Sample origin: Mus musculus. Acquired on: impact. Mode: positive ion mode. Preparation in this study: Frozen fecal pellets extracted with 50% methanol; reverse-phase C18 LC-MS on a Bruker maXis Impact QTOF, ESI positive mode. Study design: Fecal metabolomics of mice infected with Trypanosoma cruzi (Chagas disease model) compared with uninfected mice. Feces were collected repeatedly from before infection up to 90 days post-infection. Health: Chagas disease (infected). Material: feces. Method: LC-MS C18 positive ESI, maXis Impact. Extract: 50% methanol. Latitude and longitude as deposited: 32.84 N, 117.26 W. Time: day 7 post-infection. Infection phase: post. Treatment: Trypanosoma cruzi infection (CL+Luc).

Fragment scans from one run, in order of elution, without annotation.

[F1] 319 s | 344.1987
strong (>30%): 222.1895 239.1502
medium (5-30%): 95.0912 139.0251 155.1474 223.1737 240.1528 240.2000 241.1479
weak (<5%): 88.0454 258.1552 280.1765 284.1702 298.1896

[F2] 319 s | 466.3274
strong (>30%): 85.0340 123.0485 305.2144
medium (5-30%): 95.0901 124.0529 137.0638 144.1059 149.0647 159.1218 163.0795 277.2192 278.2205 306.2182 407.2469 408.2477 447.2402
weak (<5%): 133.1050 145.1086 323.2266 337.2295 463.2325

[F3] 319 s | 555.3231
strong (>30%): 85.0345 119.0904 122.0327 130.0549 133.1053 144.1064 164.0415 189.1679 333.2086
medium (5-30%): 91.0591 105.0742 107.0903 130.0912 145.1075 147.1208 160.0465 161.1373 162.0252 183.0693 190.1721 203.1835 231.1780 243.1500 334.2121 392.2837 394.2984 426.2709 553.2975

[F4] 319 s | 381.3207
strong (>30%): 151.0803 163.0795 275.2024 346.2777 363.3028
medium (5-30%): 72.0873 109.1052 121.1072 131.0912 133.1074 135.0856 147.0858 149.1006 161.1016 165.0945 175.1157 175.1552 177.0929 247.2096 257.1923 292.2282 347.2804 348.2887 361.2891 364.3056 365.3241 379.2463 381.3161

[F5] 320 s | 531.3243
strong (>30%): 130.0547 164.0423 286.1873 309.2101 529.3173
medium (5-30%): 85.0352 95.0919 122.0311 144.0840 144.1070 145.1083 159.1206 165.1681 256.1609 287.1865 310.1817 310.2124 328.1975 370.2968 402.2673 408.1161 447.2433 448.2475 461.2761 465.2556 483.2679 511.2947 528.3154

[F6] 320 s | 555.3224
strong (>30%): 85.0339 119.0907 122.0318 130.0549 144.1066 164.0420 189.1681 333.2090
medium (5-30%): 84.0504 91.0600 105.0753 123.1224 130.0906 133.1059 145.1087 147.1214 160.0472 162.0276 183.0694 190.1712 203.1829 231.1768 243.1498 334.2123 392.2814 394.2980 426.2723 553.2979

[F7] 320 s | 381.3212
strong (>30%): 151.0802 163.0799 275.2050 292.2313 346.2772 363.3037
medium (5-30%): 72.0877 123.0851 135.0851 145.1055 147.0849 149.1003 161.1003 164.0806 165.0949 175.1159 177.0956 178.0934 191.1112 229.2003 247.2094 257.1939 276.2085 293.2360 347.2807 348.2875 364.3060 365.3144

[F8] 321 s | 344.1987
strong (>30%): 222.1888 239.1506
medium (5-30%): 95.0914 97.0166 119.0894 135.1213 137.1375 139.0255 155.1487 187.0406 195.1792 223.1754 240.1525 240.1994 280.1777
weak (<5%): 79.0597 81.0758 93.0738 96.0482 105.0754 175.1521 241.2060 284.1680

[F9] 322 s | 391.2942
strong (>30%): 133.1063 145.1058 147.1207 159.1208 161.1362 197.1361 225.1682 353.2491 355.2666 371.2610
medium (5-30%): 95.0910 105.0735 107.0910 109.1064 121.1051 131.0897 135.1225 157.1050 171.1208 173.1370 185.1371 199.1517 211.1521 213.1671 215.1474 335.2402 337.2587 373.2751

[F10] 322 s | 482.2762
strong (>30%): 158.1015 176.1112 188.1474 289.1945 335.1923 353.2030
medium (5-30%): 86.1022 120.0862 130.0710 160.0803 162.1165 169.1375 177.1134 189.1500 203.1214 227.1465 241.1593 243.1432 245.1675 279.1747 290.1947 317.1848 317.2256 335.2409 336.1987 353.2495 444.2938 462.3074

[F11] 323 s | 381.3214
strong (>30%): 151.0800 163.0795 275.2039 292.2308 346.2772 363.3036
medium (5-30%): 72.0861 83.0917 123.0857 131.0910 135.0854 147.0854 149.1017 152.0827 163.1160 164.0802 165.0964 175.1154 177.0945 178.0909 187.1157 229.1988 247.2094 257.1930 276.2084 347.2812 350.3090 364.3061

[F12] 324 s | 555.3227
strong (>30%): 85.0346 130.0546 144.1058 189.1684 333.2099
medium (5-30%): 91.0598 93.0757 105.0751 107.0908 119.0904 121.1048 122.0316 123.1221 130.0929 133.1040 135.1210 145.1052 147.1215 157.0533 160.0468 161.1376 163.1520 164.0425 183.0685 203.1835 231.1781 334.2126 513.3591

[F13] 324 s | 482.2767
strong (>30%): 176.1118 241.1588 289.1941 317.1859 335.1926 353.2019
medium (5-30%): 86.1022 114.0966 128.0746 147.1185 158.1017 159.1212 160.0815 161.1361 162.1168 169.1393 169.1747 173.1362 177.1157 188.1483 199.1525 245.1688 290.1980 335.2372 336.1958 337.2537 353.2483 354.2031

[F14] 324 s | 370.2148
strong (>30%): 91.0597 95.0914 105.0753 107.0896 119.0904 133.1059 145.1053 147.1212 159.1230 189.1676 211.1506 247.1729 261.1881 355.2657
medium (5-30%): 109.1052 121.1068 122.0327 123.1204 131.0900 135.1218 147.0862 157.1053 161.1388 171.1207 185.1384 187.1513 253.1981 353.2522

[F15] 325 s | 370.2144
strong (>30%): 105.0754 107.0904 119.0902 133.1060 145.1056 147.1214 159.1208 213.1673 247.1737 261.1882 355.2662
medium (5-30%): 91.0594 95.0910 121.1057 131.0896 135.1217 157.1051 161.1368 171.1211 173.1364 183.1206 185.1367 187.1526 189.1680 199.1519 211.1519 245.1577 259.1725

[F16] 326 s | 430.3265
strong (>30%): 85.0343 287.2252 325.2398 355.2655 356.2688 373.2765
medium (5-30%): 107.0909 109.1060 121.1054 133.1053 135.1207 144.1066 145.1073 147.1224 159.1225 161.1372 173.1360 187.1521 205.2000 223.2088 247.1729 251.2020 288.2296 326.2449 353.2362 374.2828 411.2235 413.3060

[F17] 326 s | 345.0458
strong (>30%): 241.0467 258.0079 299.0335
medium (5-30%): 133.1057 135.1217 240.2364 241.2418 242.0494 259.0089 260.0034 267.0628 300.0392 301.0296
weak (<5%): 81.0764 107.0894 109.1058 121.1068 243.0418 284.0118

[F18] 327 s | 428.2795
strong (>30%): 355.2661
medium (5-30%): 85.0338 145.1060 147.1212 159.1210 161.1370 199.1522 213.1676 245.1570 247.1728 261.1893 337.2542 356.2689 373.2771 374.2797 411.2213
weak (<5%): 107.0898 119.0906 259.1745 287.2248

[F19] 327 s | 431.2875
strong (>30%): 355.2658 356.2711 411.2240 429.2342
medium (5-30%): 85.0340 107.0911 109.1063 133.1068 135.1219 144.1068 145.1053 147.1218 157.1051 159.1205 161.1371 199.1516 213.1672 223.2106 227.1843 247.1724 287.2254 325.2403 357.2718 373.2756 374.2804 393.2124 412.2239 413.3099

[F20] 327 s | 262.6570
strong (>30%): 149.1011 170.0833 206.1176 224.1279 233.1330
medium (5-30%): 81.0755 93.0742 95.0912 105.0736 107.0909 115.9835 121.1068 131.0890 145.1058 147.1201 157.1050 159.0324 169.0747 173.1370 176.0840 183.0893 190.0948 191.1028 196.0989 197.1120 203.0647 203.1056 215.1255

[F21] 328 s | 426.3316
strong (>30%): 355.2662
medium (5-30%): 145.1059 147.1211 159.1209 161.1373 213.1678 227.1836 245.1575 247.1724 337.2559 356.2689 373.2756 411.2234
weak (<5%): 261.1880 374.2820

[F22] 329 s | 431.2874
strong (>30%): 355.2662 356.2697 411.2237 429.2338
medium (5-30%): 85.0341 107.0905 119.0904 131.0891 133.1050 145.1059 147.1208 159.1206 161.1366 171.1210 173.1347 185.1344 199.1523 213.1666 227.1844 245.1570 247.1736 254.2082 287.2231 337.2588 357.2729 373.2755 393.2130 412.2252

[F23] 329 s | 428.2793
strong (>30%): 355.2657
medium (5-30%): 145.1053 147.1210 159.1209 213.1679 245.1562 247.1716 356.2683 373.2764 411.2228
weak (<5%): 119.0904 161.1363 199.1518 227.1837 261.1885

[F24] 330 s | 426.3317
strong (>30%): 355.2658
medium (5-30%): 133.1056 147.1208 159.1216 161.1366 213.1677 245.1562 247.1750 356.2696 373.2769 411.2232
weak (<5%): 95.0919 145.1057 173.1364 199.1496 227.1832 241.1978

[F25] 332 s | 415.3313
strong (>30%): 145.1057 397.3131 413.3107
medium (5-30%): 85.0341 95.0909 109.1050 119.0915 121.1061 123.1210 131.0901 133.1051 135.1206 143.0888 147.1201 157.1062 159.1208 161.1361 171.1205 173.1367 199.1516 213.1670 215.1812 227.1850 253.1983 255.2139 289.2206 395.2985 398.3162

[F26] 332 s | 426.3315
strong (>30%): 355.2668
medium (5-30%): 93.0750 95.0893 105.0762 107.0910 119.0911 133.1046 135.1215 145.1053 147.1208 149.1375 157.1071 159.1214 161.1363 185.1369 199.1524 201.1677 211.1499 213.1665 227.1445 245.1566 254.2059 356.2692 373.2738
weak (<5%): 135.0828 187.1499 319.2434 393.2178

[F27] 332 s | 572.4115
strong (>30%): 131.0754 505.3367
medium (5-30%): 103.0801 117.0961 132.0777 189.1166 471.2792 489.2896 492.3328
weak (<5%): 175.1349 247.1575

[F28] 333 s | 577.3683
strong (>30%): 505.3366
medium (5-30%): 506.3397
weak (<5%): 507.3406

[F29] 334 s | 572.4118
strong (>30%): 131.0746 505.3355
medium (5-30%): 103.0809 117.0968 132.0786 189.1162 492.3326
weak (<5%): 175.1385

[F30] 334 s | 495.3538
strong (>30%): 255.1738 477.3324
medium (5-30%): 84.0858 85.0334 123.0492 128.0759 128.1119 130.0906 147.1199 149.1003 159.1209 161.1366 163.0812 183.1889 210.1531 256.1776 261.1529 320.2231 331.2274 332.2361 334.2423 432.3117 447.2428 449.3387 465.2510 478.3394 492.3357 493.3344

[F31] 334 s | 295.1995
strong (>30%): 123.0483
medium (5-30%): 79.0606 81.0756 91.0593 95.0910 107.0885 121.1059 123.0869 131.0899 137.0632 153.0710 154.0819 163.0783 174.0967 203.1157 209.0726 277.1801
weak (<5%): 107.0546 117.0765 124.0515 133.1057 149.0663 151.0810 151.1200 164.0803

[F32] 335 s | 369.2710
strong (>30%): 105.0747 107.0893 109.1060 121.1058 131.0886 133.1052 145.1045 147.1213 157.1068 159.1218 161.1385 173.1386 211.1544 213.1633 247.1718 355.2662
medium (5-30%): 91.0601 95.0888 119.0902 171.1215 183.1187 187.1478 191.1096 199.1547 239.1831 254.2062 273.1929 334.3182

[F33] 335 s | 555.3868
strong (>30%): 130.0552 131.0753 335.2251 455.3136
medium (5-30%): 85.0345 103.0803 107.0912 121.1058 122.0322 130.0907 135.1208 144.1068 162.0263 164.0423 189.1128 189.1675 191.1842 233.1957 246.1586 274.1153 333.2066 336.2286 380.2824 394.2999 396.3069 428.2820 456.3201 553.3329

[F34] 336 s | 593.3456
strong (>30%): 180.1060 303.1736
medium (5-30%): 124.0805 181.1095 304.1770 343.1681 344.1741 468.2508

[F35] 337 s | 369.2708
strong (>30%): 95.0914 105.0743 107.0898 109.1048 119.0910 121.1055 133.1060 135.1194 145.1071 147.1207 159.1195 185.1324 197.1348 213.1685 239.1787 334.3129 355.2660 367.2458
medium (5-30%): 72.0880 171.1259 173.1375 211.1557 227.1864 228.0516 251.1846 254.2043 351.3396

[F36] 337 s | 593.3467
strong (>30%): 180.1060 303.1735
medium (5-30%): 124.0799 181.1095 304.1766 343.1679 344.1732 468.2518

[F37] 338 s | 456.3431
strong (>30%): 85.0340 121.1058 135.1212 149.1006 277.2196
medium (5-30%): 93.0745 95.0910 107.0904 109.1069 119.0903 133.1059 144.1067 145.1063 147.1220 149.1373 151.1162 159.1210 161.1369 165.1308 175.1526 189.1319 241.1983 259.2083 278.2213 351.2534 361.2399 379.2513 380.2543

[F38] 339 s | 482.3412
strong (>30%): 162.1177 319.2451 337.2556 428.3012 429.3034
medium (5-30%): 75.0327 92.0589 145.1063 147.1204 149.1023 159.1205 174.0986 189.1322 199.1530 209.1366 211.1503 213.1678 225.1669 227.1459 227.1832 241.1982 295.2462 320.2495 338.2599 380.2970 426.2021 430.3031 446.3095

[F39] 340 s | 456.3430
strong (>30%): 85.0342 135.1220 149.1004 277.2196
medium (5-30%): 81.0767 95.0914 105.0761 107.0908 109.1055 119.0913 121.1058 125.1001 133.1062 144.1065 145.1060 147.1222 149.1372 159.1217 161.1378 165.1328 175.1523 189.1306 241.1982 259.2100 278.2225 351.2540 361.2399 379.2519

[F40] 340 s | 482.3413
strong (>30%): 162.1165 319.2449 337.2571 428.3015 429.3036
medium (5-30%): 75.0320 123.1227 147.1229 149.1003 151.0815 157.1062 159.1203 171.1213 174.1002 189.1309 199.1517 201.1688 209.1385 211.1511 213.1680 225.1678 227.1467 227.1817 295.2448 320.2463 338.2593 380.2965 446.3128

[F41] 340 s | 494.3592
strong (>30%): 85.0349 123.0485 149.1007 333.2456
medium (5-30%): 107.0900 109.1054 121.1064 123.1212 124.0509 144.1058 147.1201 149.0649 157.1063 163.0776 189.1336 190.1335 203.1459 305.2513 334.2486 435.2768 436.2834 492.3369
weak (<5%): 145.1105 151.0793 151.1140 163.1165 255.1752 491.3458

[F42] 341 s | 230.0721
strong (>30%): 158.0639 169.0566 202.0363
medium (5-30%): 130.0332 156.0837 168.0855 170.0624 174.0414 202.0714 203.0418 215.0406
weak (<5%): 115.0592 129.0724 182.0637 184.0252 184.0801 196.0815 197.0859 204.0280

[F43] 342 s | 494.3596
strong (>30%): 85.0338 123.0487 149.0999 333.2434 334.2484
medium (5-30%): 95.0915 109.1069 121.1054 131.0904 133.1096 135.1226 144.1048 149.1356 151.0795 159.1225 161.1366 175.1169 189.1324 191.1133 203.1455 235.1730 293.2156 305.2511 435.2777 479.2745 491.3087 491.3423 492.3314

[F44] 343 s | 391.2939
strong (>30%): 135.1225 145.1058 147.1206 159.1214 161.1365 199.1522 213.1661 215.1835 309.2603 327.2729 337.2565 353.2489 355.2653 373.2754
medium (5-30%): 95.0906 105.0745 107.0898 119.0897 121.1058 149.1360 157.1045 173.1366 175.1521 187.1514 201.1673 247.1723 335.2411 356.2679

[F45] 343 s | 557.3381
strong (>30%): 85.0341 144.1066 335.2251
medium (5-30%): 93.0744 95.0905 107.0913 121.1046 122.0322 130.0913 131.0761 131.0925 135.1223 145.1072 148.1010 149.0990 164.0419 191.1835 205.2033 233.1527 233.1925 242.1422 251.2053 274.1124 336.2287 380.2812 396.3129 428.2903
weak (<5%): 227.1082

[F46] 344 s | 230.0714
strong (>30%): 169.0562 202.0365
medium (5-30%): 130.0336 130.0691 156.0861 158.0646 159.0323 168.0464 170.0619 174.0412 184.0264 184.0854 186.0406 197.0884 202.0726 203.0405 204.0333 215.0429
weak (<5%): 115.0559 140.0550 143.0560 169.0915 182.0611

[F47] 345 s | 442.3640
strong (>30%): 85.0339
medium (5-30%): 83.0912 95.0912 97.1065 109.1059 135.1219 144.1064 149.1003 263.2401
weak (<5%): 81.0754 86.0379 121.1063 133.1057 161.1374 175.1529 365.2729

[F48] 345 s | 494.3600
strong (>30%): 85.0340 123.0490 333.2451
medium (5-30%): 124.0513 144.1069 163.0800 305.2508 306.2557 334.2483 435.2767 436.2774
weak (<5%): 137.0641 149.0996

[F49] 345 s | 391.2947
strong (>30%): 133.1066 135.1215 147.1202 159.1203 161.1366 355.2651 373.2760
medium (5-30%): 81.0767 105.0757 107.0908 109.1058 119.0907 121.1067 145.1040 157.1056 171.1181 173.1358 175.1517 185.1372 199.1517 201.1669 213.1671 215.1816 309.2589 327.2705 337.2529 353.2503 356.2695

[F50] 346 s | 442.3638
strong (>30%): 85.0340
medium (5-30%): 81.0756 83.0902 86.0376 95.0905 97.1062 109.1058 144.1064 149.1001 263.2395
weak (<5%): 147.1217

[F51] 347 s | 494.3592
strong (>30%): 85.0337 123.0486 333.2448
medium (5-30%): 124.0518 137.0648 144.1066 149.1007 189.1316 305.2505 306.2557 334.2477 435.2751 436.2784
weak (<5%): 165.0946
